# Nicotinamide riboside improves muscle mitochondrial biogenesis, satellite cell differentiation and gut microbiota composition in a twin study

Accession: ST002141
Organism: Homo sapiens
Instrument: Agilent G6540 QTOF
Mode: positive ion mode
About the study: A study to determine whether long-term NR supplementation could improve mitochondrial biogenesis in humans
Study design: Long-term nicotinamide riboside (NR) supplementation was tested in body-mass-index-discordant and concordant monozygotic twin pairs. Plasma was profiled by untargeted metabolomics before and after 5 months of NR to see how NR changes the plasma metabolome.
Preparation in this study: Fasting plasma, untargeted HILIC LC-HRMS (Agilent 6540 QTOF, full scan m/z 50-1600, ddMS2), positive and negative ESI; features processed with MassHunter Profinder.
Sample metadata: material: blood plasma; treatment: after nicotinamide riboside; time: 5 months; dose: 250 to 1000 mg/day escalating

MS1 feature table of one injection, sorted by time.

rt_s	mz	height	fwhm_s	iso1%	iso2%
120	312.158	6.4e2	16	-	-
120	1049.557	6.4e2	4	-	-
120	111.056	5.5e2	11	-	-
120	111.091	3.8e2	8	-	-
120	540.247	1.2e3	5	-	-
120	174.125	8.1e2	13	-	-
120	288.224	4.9e2	13	-	-
120	131.162	4.6e2	8	-	-
120	280.240	4.3e2	5	-	-
121	1003.576	1.9e3	2	62	-
121	1025.560	7.6e2	4	70	-
121	615.487	7.1e2	10	-	-
121	601.469	5.8e2	6	-	-
121	179.119	5.1e2	5	-	-
121	208.135	4.4e2	9	-	-
122	168.123	9.1e2	10	-	-
122	538.538	6.3e2	16	-	-
122	591.178	6.2e2	5	-	-
122	213.196	5.2e2	35	-	-
122	169.134	4.4e2	7	-	-
122	562.228	4.3e2	5	-	-
122	534.316	1.7e3	7	42	-
122	601.265	1.6e3	6	46	-
122	339.345	1.5e3	22	-	-
122	227.174	1.2e3	31	-	-
122	222.114	5.0e2	19	-	-
122	761.584	5.0e2	20	58	-
122	396.360	4.4e2	4	-	-
122	178.156	4.3e2	4	-	-
122	127.086	3.9e2	9	-	-
123	177.139	6.7e2	7	-	-
123	142.087	5.9e2	7	-	-
123	289.291	5.7e2	17	-	-
123	1007.601	4.2e2	4	-	-
123	251.184	3.9e2	10	-	-
123	664.457	1.3e3	25	-	-
123	259.104	1.2e3	4	-	-
123	312.326	1.1e3	75	-	-
123	672.287	5.3e2	4	-	-
123	708.493	4.8e2	4	-	-
123	133.076	4.5e2	20	-	-
124	308.295	1.9e3	56	31	-
124	983.607	8.4e2	5	-	-
124	521.271	6.1e2	4	-	-
125	522.259	2.0e3	8	14	-
125	384.347	1.5e3	91	-	-
125	180.102	1.2e3	5	-	-
125	518.266	7.9e2	6	-	-
125	961.623	7.5e2	4	-	-
125	316.321	5.9e2	10	-	-
125	283.177	5.8e2	4	-	-
125	538.234	4.7e2	7	-	-
125	659.512	4.2e2	18	-	-
125	130.050	1.8e3	4	-	-
125	159.150	1.6e3	4	-	-
125	134.117	9.5e2	4	-	-
125	959.610	8.8e2	3	41	-
125	981.597	7.9e2	4	-	-
125	523.260	5.1e2	4	-	-
125	339.288	4.5e2	4	-	-
125	1001.558	3.9e2	6	-	-
126	248.093	1.2e3	3	-	-
126	262.163	1.2e3	4	-	-
126	551.211	1.1e3	3	-	-
126	155.117	4.0e2	35	-	-
126	310.166	9.4e2	5	-	-
126	494.328	5.5e2	6	-	-
127	126.066	2.0e3	4	-	-
127	364.341	1.8e3	110	-	-
127	262.166	1.0e3	5	-	-
127	150.038	4.9e2	7	-	-
128	199.127	9.9e2	6	-	-
128	300.156	7.3e2	2	-	-
128	656.312	7.2e2	4	-	-
128	229.198	6.2e2	41	-	-
128	181.169	4.0e2	23	-	-
128	351.330	8.8e2	16	-	-
128	146.118	8.7e2	3	-	-
128	290.285	5.0e2	7	-	-
128	979.578	5.0e2	7	-	-
128	325.203	4.0e2	11	-	-
129	274.165	1.8e3	4	-	-
129	516.248	1.3e3	5	29	-
129	275.170	7.0e2	4	-	-
129	210.160	6.5e2	8	-	-
129	958.592	5.3e2	4	-	-
129	172.133	4.3e2	10	-	-
130	955.577	1.6e3	4	68	-
130	977.561	9.2e2	4	64	-
130	391.285	6.7e2	34	-	-
130	333.143	6.4e2	7	-	-
130	372.275	4.2e2	15	-	-
130	469.393	8.0e2	21	-	-
130	266.223	5.6e2	18	-	-
130	428.387	5.3e2	5	-	-
130	354.338	4.9e2	15	-	-
130	346.129	4.0e2	18	-	-
131	697.339	1.8e3	5	39	-
131	357.687	1.3e3	4	53	-
131	119.089	4.7e2	10	-	-
